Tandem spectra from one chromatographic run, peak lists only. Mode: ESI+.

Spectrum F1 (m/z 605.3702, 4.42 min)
102.0658: 18
124.0796: 26
133.0845: 89
144.0759: 6
146.0923: 13
155.0970: 31
168.1047: 9
175.0944: 9
177.1099: 100
188.0998: 7
190.1177: 8
199.1223: 50
221.1363: 69
243.1484: 35
265.1610: 33
287.1736: 7
309.1866: 12
353.2116: 8

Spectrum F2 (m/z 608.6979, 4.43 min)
102.0664: 21
124.0793: 20
133.0852: 85
146.0929: 17
155.0981: 43
168.1053: 6
175.0954: 7
177.1111: 100
178.1134: 9
190.1190: 9
199.1243: 46
221.1375: 79
243.1504: 41
265.1628: 34
287.1751: 9
309.1900: 13
353.2142: 8
397.2406: 6

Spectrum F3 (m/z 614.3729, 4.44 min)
102.0662: 21
124.0802: 21
133.0849: 100
134.0872: 9
144.0761: 12
146.0921: 20
155.0967: 32
166.0885: 9
168.1043: 9
177.1108: 90
188.1017: 10
199.1233: 38
210.1149: 13
221.1365: 49
232.1275: 11
243.1490: 27
265.1627: 26
309.1881: 11

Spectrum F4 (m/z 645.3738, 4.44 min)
102.0668: 25
124.0801: 22
133.0853: 100
144.0753: 11
146.0926: 16
155.0977: 19
177.1116: 85
188.1021: 9
199.1239: 24
221.1374: 50
232.1275: 12
243.1494: 24
254.1411: 8
265.1630: 23
276.1534: 12
309.1892: 13
353.2142: 13
643.7165: 11

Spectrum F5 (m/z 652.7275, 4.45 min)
102.0676: 39
117.0904: 7
124.0804: 34
131.0706: 6
133.0862: 97
134.0893: 7
146.0928: 15
155.0989: 26
175.0958: 8
177.1123: 100
199.1252: 38
221.1386: 67
243.1517: 45
265.1648: 41
287.1761: 12
309.1905: 17
353.2155: 10
397.2415: 7

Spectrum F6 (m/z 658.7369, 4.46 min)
102.0677: 20
124.0807: 22
133.0858: 100
144.0774: 12
146.0929: 12
155.0986: 14
177.1120: 65
188.1019: 8
199.1242: 21
221.1381: 43
232.1281: 10
243.1505: 27
254.1404: 8
265.1635: 29
300.1890: 8
309.1908: 13
314.8645: 9
658.7307: 14

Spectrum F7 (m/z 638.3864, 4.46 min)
102.0669: 28
117.0911: 8
124.0798: 21
133.0858: 91
146.0934: 20
155.0982: 29
168.1057: 12
175.0963: 8
177.1124: 100
178.1155: 9
190.1197: 8
199.1250: 59
221.1380: 81
243.1510: 59
265.1642: 39
287.1764: 20
309.1902: 21
353.2148: 11

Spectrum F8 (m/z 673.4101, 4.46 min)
102.0668: 25
124.0805: 21
133.0859: 100
144.0770: 13
146.0934: 17
155.0983: 14
177.1121: 71
199.1246: 16
221.1382: 48
232.1282: 9
243.1506: 29
254.1431: 10
265.1638: 28
287.1743: 8
309.1900: 13
353.2160: 8
671.4048: 10
673.4077: 21

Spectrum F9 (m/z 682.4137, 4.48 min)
102.0677: 31
124.0807: 25
131.0704: 7
133.0861: 100
146.0940: 13
155.0995: 19
175.0966: 7
177.1125: 82
199.1257: 35
221.1390: 70
243.1520: 41
265.1647: 45
287.1786: 13
309.1905: 20
353.2166: 10
397.2423: 7
441.2697: 7
682.4105: 8

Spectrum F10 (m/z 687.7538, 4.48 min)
102.0677: 28
117.0913: 8
124.0802: 27
133.0860: 100
144.0766: 12
146.0932: 16
155.0990: 14
166.0910: 10
168.1073: 8
177.1121: 73
199.1255: 21
221.1384: 40
232.1292: 8
243.1523: 26
254.1422: 8
265.1644: 29
309.1899: 11
687.7501: 11

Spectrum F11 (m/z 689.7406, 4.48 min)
102.0674: 28
117.0909: 11
124.0801: 27
133.0861: 100
144.0767: 12
146.0935: 14
155.0991: 14
166.0903: 13
177.1122: 81
199.1243: 17
221.1390: 51
232.1289: 13
243.1508: 38
254.1428: 11
265.1654: 33
309.1905: 20
353.2178: 10
687.7446: 11

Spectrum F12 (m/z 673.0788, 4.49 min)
102.0676: 29
124.0805: 32
131.0719: 15
133.0859: 100
144.0768: 19
146.0925: 31
155.0986: 27
166.0909: 15
168.1070: 15
175.0967: 14
177.1114: 89
188.1054: 15
199.1262: 33
221.1390: 65
243.1515: 45
265.1642: 32
287.1754: 17
397.2409: 17

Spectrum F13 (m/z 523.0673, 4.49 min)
102.0675: 23
124.0809: 34
133.0865: 100
146.0937: 28
155.0992: 49
168.1072: 17
175.0959: 6
177.1127: 95
178.1157: 5
190.1198: 7
199.1255: 40
221.1391: 44
243.1514: 16
265.1649: 13
309.1915: 7
371.2286: 4
459.2809: 5
503.3040: 5

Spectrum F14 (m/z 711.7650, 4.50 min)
102.0674: 31
124.0803: 37
133.0862: 100
146.0947: 16
155.0988: 20
168.1059: 10
175.0968: 8
177.1123: 78
190.1198: 9
199.1256: 31
221.1387: 67
243.1522: 45
265.1650: 42
287.1772: 18
309.1918: 25
353.2174: 10
485.2949: 10
711.7652: 9

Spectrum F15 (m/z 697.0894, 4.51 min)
102.0674: 26
117.0913: 15
124.0800: 32
133.0859: 100
146.0934: 19
155.0989: 13
168.1076: 10
177.1127: 88
178.1160: 9
199.1253: 39
212.1328: 10
221.1386: 72
243.1518: 53
265.1642: 37
287.1774: 15
309.1916: 19
353.2173: 15
397.2425: 12

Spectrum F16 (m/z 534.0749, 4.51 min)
102.0671: 24
124.0812: 27
131.0713: 6
133.0860: 100
146.0938: 27
155.0990: 48
168.1071: 15
175.0967: 8
177.1127: 97
178.1158: 6
190.1198: 12
199.1251: 34
221.1388: 46
243.1519: 18
265.1642: 18
309.1910: 8
353.2173: 6
371.2296: 6

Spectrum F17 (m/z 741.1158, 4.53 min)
102.0680: 32
124.0811: 25
133.0862: 100
146.0936: 19
155.0985: 17
175.0965: 9
177.1124: 76
178.1159: 8
199.1249: 30
221.1383: 35
243.1522: 49
265.1645: 45
287.1774: 14
309.1908: 21
353.2161: 13
397.2439: 11
441.2682: 7
741.1129: 8

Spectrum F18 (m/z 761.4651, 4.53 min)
102.0677: 30
117.0899: 9
124.0803: 21
131.0713: 10
133.0861: 100
144.0763: 18
146.0941: 16
155.1004: 14
166.0902: 12
168.1070: 9
177.1124: 55
199.1260: 11
221.1382: 28
243.1508: 10
265.1656: 24
309.1925: 11
759.7938: 8
761.4620: 21

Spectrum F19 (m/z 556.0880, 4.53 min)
102.0675: 30
124.0809: 29
131.0705: 5
133.0863: 94
146.0934: 30
155.0996: 40
168.1077: 16
175.0963: 7
177.1125: 100
178.1152: 5
190.1193: 11
199.1257: 40
221.1388: 46
243.1519: 22
265.1645: 17
309.1901: 7
353.2176: 8
371.2269: 6

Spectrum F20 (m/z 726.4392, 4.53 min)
102.0674: 41
124.0802: 36
133.0863: 100
144.0761: 9
146.0939: 29
155.0992: 29
177.1121: 79
199.1253: 28
212.1303: 12
219.1221: 9
221.1382: 73
243.1509: 51
265.1647: 53
287.1811: 11
309.1918: 19
353.2144: 23
397.2390: 9
441.2599: 9

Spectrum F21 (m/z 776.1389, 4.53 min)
102.0669: 22
117.0906: 9
124.0811: 23
133.0862: 100
134.0877: 9
144.0772: 17
146.0936: 21
155.0999: 14
166.0900: 11
175.0967: 8
177.1120: 71
199.1253: 11
221.1392: 30
243.1520: 11
265.1649: 16
309.1908: 13
397.2444: 8
776.1387: 23

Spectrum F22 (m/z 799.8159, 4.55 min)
102.0672: 34
117.0905: 8
124.0804: 35
131.0704: 7
133.0860: 100
134.0895: 7
146.0933: 19
155.0992: 16
175.0962: 7
177.1124: 56
199.1253: 11
221.1385: 31
243.1513: 23
265.1643: 22
287.1773: 8
309.1906: 13
353.2170: 9
799.8149: 19

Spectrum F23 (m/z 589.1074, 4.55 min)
102.0673: 23
124.0807: 25
131.0701: 6
133.0862: 86
134.0888: 6
146.0935: 24
155.0990: 37
168.1069: 18
175.0969: 6
177.1126: 100
190.1191: 11
199.1255: 43
221.1387: 51
243.1518: 25
265.1646: 26
309.1905: 9
353.2171: 5
415.2539: 5

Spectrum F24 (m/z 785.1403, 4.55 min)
102.0670: 34
113.0598: 11
117.0907: 12
124.0804: 35
133.0862: 100
146.0936: 18
155.0987: 20
175.0959: 14
177.1119: 69
199.1246: 20
221.1387: 38
243.1510: 31
265.1639: 38
287.1768: 12
309.1900: 25
353.2180: 14
617.3746: 8
785.1367: 12

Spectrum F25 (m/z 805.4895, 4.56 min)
102.0664: 21
117.0921: 10
124.0805: 31
131.0693: 10
133.0857: 100
144.0765: 24
146.0939: 12
155.0978: 13
166.0891: 9
168.1072: 8
177.1123: 79
199.1253: 8
204.0868: 9
210.1183: 8
221.1380: 30
243.1528: 11
265.1640: 14
287.1785: 10

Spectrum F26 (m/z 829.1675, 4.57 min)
102.0673: 37
117.0920: 8
124.0804: 30
131.0710: 10
133.0860: 100
146.0934: 23
155.0993: 22
175.0966: 7
177.1126: 55
199.1258: 14
221.1380: 31
243.1507: 21
265.1637: 23
287.1777: 9
309.1906: 13
397.2423: 8
573.3477: 7
829.1678: 13

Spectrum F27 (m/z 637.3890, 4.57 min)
102.0671: 38
124.0800: 39
131.0697: 8
133.0860: 100
146.0936: 28
155.0988: 28
166.0893: 7
168.1068: 15
175.0966: 8
177.1126: 96
190.1193: 14
199.1257: 34
221.1389: 70
243.1510: 34
265.1643: 32
287.1746: 11
309.1900: 19
353.2167: 9

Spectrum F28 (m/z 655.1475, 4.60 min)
102.0673: 29
124.0804: 35
133.0862: 100
146.0940: 22
155.0991: 30
168.1069: 15
175.0971: 9
177.1122: 97
178.1148: 8
190.1201: 14
199.1256: 44
212.1331: 7
221.1388: 75
243.1518: 43
265.1649: 41
287.1777: 10
309.1903: 20
353.2173: 7

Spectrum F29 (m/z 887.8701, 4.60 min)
102.0674: 24
117.0912: 8
124.0806: 32
131.0703: 7
133.0863: 100
146.0937: 22
155.0989: 16
168.1053: 8
175.0954: 9
177.1123: 48
199.1258: 10
221.1383: 28
243.1513: 10
265.1648: 15
309.1905: 12
353.2147: 9
441.2668: 7
887.8693: 15

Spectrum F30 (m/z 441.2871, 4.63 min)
102.0710: 47
124.0856: 47
131.0754: 10
133.0912: 100
146.0988: 61
155.1050: 47
168.1145: 27
175.1036: 13
177.1193: 86
190.1265: 12
199.1335: 25
221.1461: 54
243.1632: 11
265.1777: 15
283.1876: 9
309.1992: 8
371.2435: 10
372.2553: 9

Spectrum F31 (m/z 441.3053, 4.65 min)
102.0754: 33
124.0904: 26
133.0964: 100
146.1049: 64
155.1129: 30
164.1180: 11
168.1216: 12
175.1082: 14
177.1267: 67
190.1366: 14
199.1412: 20
212.1499: 10
221.1563: 10
243.1679: 18
265.1854: 12
283.2024: 8
309.2111: 7
371.2569: 7

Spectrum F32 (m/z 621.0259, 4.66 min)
102.0759: 32
124.0909: 28
131.0812: 5
133.0972: 85
134.0995: 5
146.1058: 38
155.1122: 42
168.1206: 24
175.1105: 9
177.1271: 100
178.1303: 7
190.1356: 10
199.1416: 31
212.1494: 5
221.1568: 50
243.1711: 13
265.1862: 11
309.2156: 6

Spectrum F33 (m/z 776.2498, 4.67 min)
102.0712: 39
117.0954: 13
124.0856: 28
133.0912: 100
134.0936: 8
146.0990: 18
155.1049: 19
168.1130: 14
175.1028: 12
177.1192: 70
199.1334: 17
221.1465: 46
243.1600: 23
265.1745: 37
287.1867: 12
309.2032: 24
353.2301: 12
397.2593: 11

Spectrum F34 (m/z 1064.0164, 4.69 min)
102.0716: 20
113.0631: 9
117.0947: 12
124.0855: 39
131.0752: 14
133.0912: 100
134.0936: 9
146.0992: 20
155.1039: 16
164.1106: 9
168.1138: 23
175.1027: 16
177.1182: 60
178.1213: 8
219.1320: 14
221.1464: 15
265.1725: 11
1064.0157: 7

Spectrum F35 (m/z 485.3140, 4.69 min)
102.0716: 33
117.0961: 5
124.0848: 32
131.0743: 5
133.0912: 100
146.0992: 36
155.1050: 35
168.1138: 15
175.1030: 7
177.1190: 76
178.1224: 7
190.1288: 6
199.1331: 24
221.1472: 33
243.1611: 5
265.1736: 11
327.2133: 4
371.2384: 5

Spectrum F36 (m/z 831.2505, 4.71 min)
102.0675: 49
124.0794: 67
131.0708: 18
133.0860: 100
146.0928: 51
155.0997: 24
168.1067: 23
175.0968: 14
177.1109: 94
199.1244: 28
221.1382: 64
243.1512: 38
265.1641: 50
287.1777: 22
309.1894: 21
353.2183: 17
485.2943: 20
529.3190: 15

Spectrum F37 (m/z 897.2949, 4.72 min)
102.0674: 26
117.0916: 9
124.0807: 38
131.0704: 7
133.0867: 100
146.0947: 25
155.0996: 19
168.1070: 11
175.0974: 8
177.1130: 48
221.1393: 19
243.1531: 12
265.1655: 13
309.1918: 8
353.2166: 8
397.2435: 8
485.2958: 7
897.2972: 9

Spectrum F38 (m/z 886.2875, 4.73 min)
102.0672: 23
117.0909: 12
124.0812: 38
131.0702: 11
133.0868: 100
146.0938: 23
155.1000: 18
161.1189: 7
168.1072: 8
175.0981: 10
177.1125: 61
221.1385: 22
243.1518: 13
265.1652: 19
309.1901: 14
353.2183: 11
441.2704: 7
485.2964: 7

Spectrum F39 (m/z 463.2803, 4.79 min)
102.0671: 28
124.0808: 24
133.0848: 87
134.0897: 6
146.0941: 33
155.0987: 48
168.1055: 30
177.1107: 100
178.1134: 7
190.1192: 8
199.1242: 31
221.1368: 33
243.1480: 10
265.1622: 15
309.1949: 8
327.2020: 6
371.2260: 16
415.2529: 11

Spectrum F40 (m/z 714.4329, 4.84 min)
102.0668: 33
124.0809: 45
133.0862: 100
144.0775: 11
146.0932: 27
155.0986: 17
168.1072: 22
175.0955: 13
177.1123: 93
190.1183: 16
199.1243: 28
221.1387: 55
232.1302: 9
234.1472: 9
243.1516: 30
265.1635: 22
287.1746: 11
309.1911: 15

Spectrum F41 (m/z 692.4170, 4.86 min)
102.0674: 25
117.0903: 19
124.0804: 36
133.0861: 100
144.0768: 19
146.0945: 31
155.0995: 15
168.1055: 21
175.0966: 13
177.1124: 96
190.1197: 20
199.1250: 26
212.1319: 13
221.1386: 54
243.1502: 32
265.1651: 31
309.1898: 11
379.2957: 14

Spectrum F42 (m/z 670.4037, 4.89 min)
102.0672: 19
124.0800: 38
133.0859: 100
144.0773: 20
146.0947: 23
155.0990: 15
168.1066: 17
175.0964: 10
177.1123: 80
188.1039: 10
190.1186: 22
199.1251: 32
212.1318: 10
221.1379: 41
243.1519: 28
254.1436: 10
265.1651: 34
309.1911: 14

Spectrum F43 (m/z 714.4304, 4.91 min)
102.0662: 53
124.0813: 32
133.0861: 92
134.0890: 14
144.0777: 25
146.0931: 47
155.0985: 20
166.0889: 18
168.1061: 25
175.0966: 15
177.1116: 100
188.1028: 16
190.1193: 19
199.1239: 26
221.1379: 45
243.1515: 37
265.1624: 35
309.1933: 26

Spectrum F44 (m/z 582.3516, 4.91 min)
102.0675: 30
124.0803: 30
133.0854: 89
144.0764: 15
146.0934: 46
155.0990: 35
166.0890: 11
168.1057: 27
175.0946: 11
177.1119: 100
178.1142: 11
190.1207: 16
199.1251: 33
210.1172: 11
221.1385: 49
243.1528: 18
265.1647: 27
309.1899: 11

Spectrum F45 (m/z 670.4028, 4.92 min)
102.0671: 43
117.0905: 14
124.0809: 37
131.0693: 12
133.0859: 100
146.0937: 29
155.0988: 29
166.0896: 18
168.1070: 20
177.1118: 70
178.1147: 11
188.1042: 12
190.1194: 15
199.1248: 34
221.1378: 54
243.1504: 40
265.1626: 35
309.1907: 26

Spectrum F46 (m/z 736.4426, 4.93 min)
102.0670: 28
124.0801: 34
133.0857: 100
144.0775: 21
146.0922: 39
155.0989: 30
166.0887: 20
168.1076: 18
177.1122: 98
190.1191: 20
199.1244: 18
221.1382: 62
243.1501: 29
265.1639: 36
287.1758: 17
309.1903: 40
353.2148: 22
397.2421: 18

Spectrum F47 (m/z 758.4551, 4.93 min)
102.0670: 43
124.0806: 46
133.0862: 100
144.0764: 25
146.0944: 25
166.0892: 35
168.1071: 14
177.1117: 64
178.1149: 21
188.1026: 24
190.1189: 20
199.1245: 23
210.1132: 16
212.1323: 20
221.1393: 39
232.1265: 22
243.1496: 41
265.1648: 28

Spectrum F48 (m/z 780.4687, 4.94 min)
102.0664: 20
124.0803: 39
133.0853: 100
134.0878: 13
144.0762: 24
146.0925: 22
166.0889: 18
168.1077: 16
175.0955: 19
177.1115: 52
188.1030: 19
190.1181: 22
199.1256: 16
221.1379: 21
254.1406: 12
265.1631: 18
309.1901: 13
353.2123: 11

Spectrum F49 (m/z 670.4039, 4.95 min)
102.0671: 38
124.0803: 28
133.0855: 100
144.0766: 12
146.0934: 30
155.0977: 18
168.1075: 30
175.0970: 10
177.1121: 71
188.1005: 11
190.1185: 13
199.1251: 23
210.1163: 11
212.1326: 11
221.1383: 55
243.1513: 17
265.1658: 22
309.1895: 12

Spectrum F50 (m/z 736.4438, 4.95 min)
102.0673: 50
124.0808: 43
133.0858: 100
144.0779: 15
146.0942: 37
155.0996: 13
166.0912: 30
168.1062: 29
177.1121: 70
188.1037: 24
190.1196: 12
199.1252: 28
210.1155: 17
221.1372: 47
232.1264: 16
243.1514: 18
265.1640: 41
309.1928: 17

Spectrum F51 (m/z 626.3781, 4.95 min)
102.0671: 51
124.0811: 40
133.0860: 85
144.0774: 10
146.0936: 33
155.0991: 34
168.1074: 25
175.0965: 15
177.1122: 100
190.1205: 18
199.1260: 37
210.1174: 10
221.1388: 56
243.1505: 30
265.1650: 31
309.1905: 18
353.2170: 10
623.0281: 12

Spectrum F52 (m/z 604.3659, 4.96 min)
102.0671: 28
124.0810: 50
133.0860: 97
146.0931: 53
155.0984: 27
168.1076: 30
175.0962: 8
177.1125: 100
178.1165: 9
188.1033: 11
190.1194: 19
199.1247: 42
212.1338: 17
219.1212: 9
221.1381: 40
243.1525: 28
265.1640: 36
309.1905: 16

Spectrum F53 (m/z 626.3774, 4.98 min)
102.0666: 34
117.0895: 16
124.0806: 49
133.0858: 91
144.0759: 17
146.0935: 41
155.0987: 24
166.0908: 12
168.1065: 26
177.1118: 100
188.1025: 13
190.1188: 21
199.1247: 45
221.1374: 61
243.1512: 33
265.1653: 21
309.1888: 15
623.0320: 20

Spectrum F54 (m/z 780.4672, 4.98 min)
102.0676: 35
113.0635: 12
124.0810: 33
133.0856: 100
144.0769: 20
146.0931: 28
155.0995: 28
166.0914: 25
168.1054: 20
177.1131: 51
190.1180: 19
199.1237: 19
212.1319: 15
221.1391: 42
243.1500: 21
265.1639: 24
309.1884: 27
359.2219: 12

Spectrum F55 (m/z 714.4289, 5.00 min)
102.0674: 48
117.0884: 17
124.0795: 32
131.0661: 18
133.0856: 92
134.0890: 31
144.0776: 16
155.0992: 26
168.1059: 26
175.0973: 19
177.1117: 100
199.1260: 22
212.1328: 18
221.1385: 72
243.1513: 33
254.1435: 20
265.1624: 43
309.1888: 31

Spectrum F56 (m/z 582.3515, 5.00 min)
102.0674: 34
124.0806: 45
133.0855: 98
144.0779: 15
146.0935: 55
155.0987: 43
166.0901: 20
168.1059: 22
177.1116: 100
188.1037: 14
190.1208: 19
199.1255: 47
210.1158: 13
212.1334: 14
221.1377: 63
243.1490: 26
265.1638: 15
309.1902: 14

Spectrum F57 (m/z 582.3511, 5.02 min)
102.0667: 28
117.0907: 9
124.0806: 33
133.0858: 64
134.0882: 9
144.0768: 13
146.0936: 25
155.1000: 21
166.0897: 22
168.1058: 16
177.1125: 100
178.1141: 12
190.1199: 9
199.1238: 32
221.1379: 57
243.1483: 21
254.1416: 12
265.1639: 19

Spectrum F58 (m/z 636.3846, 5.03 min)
102.0673: 29
111.0715: 22
117.0908: 16
124.0804: 35
133.0861: 100
146.0932: 41
155.0967: 31
166.0893: 15
168.1062: 16
175.0945: 17
177.0528: 15
177.1120: 96
199.1261: 32
212.1322: 16
221.1389: 50
243.1509: 40
265.1649: 29
353.2148: 14

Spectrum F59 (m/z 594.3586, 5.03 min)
102.0670: 41
124.0803: 37
133.0860: 80
144.0782: 19
146.0933: 42
155.0998: 24
166.0889: 18
168.1084: 20
177.1122: 100
178.1161: 29
188.1050: 24
190.1214: 14
199.1250: 34
221.1365: 69
243.1493: 20
254.1384: 14
265.1618: 27
279.8366: 14

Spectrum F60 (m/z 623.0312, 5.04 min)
102.0673: 33
124.0801: 24
133.0853: 78
144.0771: 26
146.0932: 26
155.0980: 52
166.0888: 16
168.1077: 42
177.1121: 100
190.1204: 26
199.1246: 46
221.1390: 47
243.1511: 21
265.1620: 37
309.1891: 15
540.0046: 58
558.0110: 18
623.0314: 84

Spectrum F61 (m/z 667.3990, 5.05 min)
102.0666: 22
124.0802: 42
133.0860: 100
144.0752: 26
146.0943: 23
155.0994: 11
157.0863: 12
159.1003: 10
168.1078: 17
175.0950: 12
177.1116: 60
199.1247: 35
210.1143: 12
221.1374: 55
243.1534: 19
252.1618: 11
254.1404: 17
265.1641: 35

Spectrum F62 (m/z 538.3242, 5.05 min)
102.0673: 23
124.0805: 30
133.0858: 100
144.0787: 16
146.0930: 32
155.0996: 26
168.1057: 23
175.0950: 13
177.1122: 87
178.1121: 16
190.1213: 22
199.1249: 26
221.1377: 40
243.1496: 18
265.1620: 21
309.1889: 15
353.2141: 14
415.2539: 19

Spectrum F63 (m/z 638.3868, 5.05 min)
102.0671: 25
117.0914: 13
124.0803: 33
133.0856: 61
144.0777: 22
146.0933: 31
155.0987: 29
168.1051: 25
175.0952: 14
177.1113: 100
188.1004: 26
199.1264: 31
212.1337: 13
221.1389: 60
243.1514: 34
265.1639: 40
287.1770: 20
331.1954: 13

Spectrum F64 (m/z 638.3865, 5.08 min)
102.0677: 35
113.0584: 13
124.0812: 30
133.0855: 100
144.0748: 17
146.0949: 24
155.0997: 43
168.1059: 29
177.1115: 86
178.1151: 13
188.1053: 21
199.1247: 25
221.1389: 67
234.1461: 10
243.1514: 35
265.1665: 50
276.1545: 10
309.1913: 17

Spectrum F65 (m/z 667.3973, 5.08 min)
102.0663: 29
124.0802: 24
133.0863: 100
144.0777: 14
146.0940: 18
155.0981: 28
168.1069: 24
177.1117: 85
178.1133: 17
190.1219: 16
199.1230: 38
221.1379: 39
234.1488: 17
243.1519: 30
265.1643: 23
309.1906: 17
353.2143: 13
485.2941: 10

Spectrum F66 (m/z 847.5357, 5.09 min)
135.1172: 4
146.0950: 5
195.1353: 4
221.1400: 5
339.2678: 6
357.2785: 100
358.2802: 28
359.2798: 5
375.2882: 23

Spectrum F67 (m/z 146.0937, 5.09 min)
103.9557: 70
105.9534: 25
121.9662: 100
122.9684: 7
123.9644: 75
131.9616: 47
133.9598: 40

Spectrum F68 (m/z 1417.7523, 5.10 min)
339.2672: 4
357.2786: 100
358.2827: 20
359.2854: 5
375.2878: 18
376.2911: 7
945.5022: 6

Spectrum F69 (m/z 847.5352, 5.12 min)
133.0867: 10
155.0950: 7
177.1102: 5
189.1584: 6
215.1834: 7
221.1417: 6
247.1702: 7
263.1453: 5
263.1993: 8
275.1976: 8
321.2578: 9
339.2623: 9
340.2697: 8
357.2772: 100
358.2806: 26
375.2868: 23
376.2900: 5
767.5781: 8

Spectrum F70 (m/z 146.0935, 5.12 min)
103.9557: 61
104.9572: 7
105.9537: 35
121.9661: 100
122.9683: 5
123.9642: 78
131.9618: 72
132.9626: 5
133.9595: 39

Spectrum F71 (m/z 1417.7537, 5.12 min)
339.2658: 6
357.2785: 100
358.2810: 24
359.2859: 4
375.2884: 28
376.2939: 8
767.5786: 5
945.5018: 5
946.5081: 5
947.5121: 5
1337.7903: 6

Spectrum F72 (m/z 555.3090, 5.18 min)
102.0674: 25
122.0247: 12
124.0824: 17
133.0864: 58
144.0766: 20
146.0933: 35
155.0981: 34
166.0883: 12
177.1115: 83
199.1257: 28
210.1169: 13
221.1379: 28
232.1278: 13
243.1518: 13
254.1425: 11
265.1631: 16
274.1108: 13
555.3085: 100

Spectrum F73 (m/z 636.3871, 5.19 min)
102.0677: 41
124.0801: 28
133.0855: 100
144.0755: 20
146.0930: 34
155.0980: 24
168.1056: 35
177.1124: 66
188.1012: 17
190.1167: 25
199.1258: 31
210.1170: 13
212.1302: 24
221.1373: 55
243.1509: 43
265.1649: 18
295.6959: 12
309.1842: 13

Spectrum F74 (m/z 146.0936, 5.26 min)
103.9554: 69
104.9564: 4
105.9537: 37
121.9663: 100
122.9693: 7
123.9637: 74
131.9614: 50
133.9603: 38

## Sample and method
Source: Homo sapiens
Instrument: maXis
Study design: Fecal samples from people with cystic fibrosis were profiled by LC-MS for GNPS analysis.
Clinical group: cystic fibrosis
Material: feces
Study: CF Fecal study
Keywords: cystic fibrosis, fecal
